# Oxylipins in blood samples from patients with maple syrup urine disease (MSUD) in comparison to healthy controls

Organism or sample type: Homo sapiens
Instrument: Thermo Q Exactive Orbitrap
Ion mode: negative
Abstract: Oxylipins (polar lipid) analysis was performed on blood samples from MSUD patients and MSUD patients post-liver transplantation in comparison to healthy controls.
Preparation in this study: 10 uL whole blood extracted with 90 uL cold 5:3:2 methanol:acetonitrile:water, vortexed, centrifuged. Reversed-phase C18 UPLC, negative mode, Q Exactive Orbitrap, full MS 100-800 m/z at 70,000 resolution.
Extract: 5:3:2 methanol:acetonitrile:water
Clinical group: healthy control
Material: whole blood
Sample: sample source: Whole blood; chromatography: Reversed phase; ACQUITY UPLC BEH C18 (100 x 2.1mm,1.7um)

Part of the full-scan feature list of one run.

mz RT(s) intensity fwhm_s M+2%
222.049 36 3.3e5 2 -
218.934 36 4.8e5 3 -
384.861 36 4.5e5 1 -
368.886 36 4.3e5 1 -
300.899 36 4.2e5 2 -
284.925 36 3.6e5 1 -
203.057 36 1.6e5 2 -
120.954 36 4.6e5 3 -
238.932 36 4.1e5 2 -
322.893 36 3.8e5 1 -
170.943 36 3.7e5 4 -
354.841 36 3.7e5 2 -
232.910 36 3.3e5 2 -
272.877 36 3.2e5 2 -
312.865 36 3.1e5 3 -
256.903 36 2.4e5 2 -
122.951 36 2.3e5 3 -
328.839 37 5.4e5 4 -
344.813 37 5.0e5 4 -
330.836 37 4.1e5 3 -
346.810 37 3.8e5 4 -
186.918 37 3.8e5 4 -
228.903 37 3.0e5 4 -
412.800 37 2.4e5 2 -
314.862 37 2.2e5 2 -
418.745 37 2.1e5 3 -
486.732 37 1.9e5 2 -
202.892 37 1.7e5 1 -
386.797 37 1.5e5 1 -
262.848 37 5.1e5 4 -
308.979 37 5.1e5 2 -
606.075 37 4.9e5 3 -
246.874 37 4.1e5 4 -
276.825 37 3.7e5 4 -
304.833 37 3.4e5 5 -
308.916 37 3.4e5 2 -
604.071 37 3.3e5 2 -
742.069 37 3.3e5 2 -
402.771 37 2.8e5 3 -
278.822 37 2.8e5 5 -
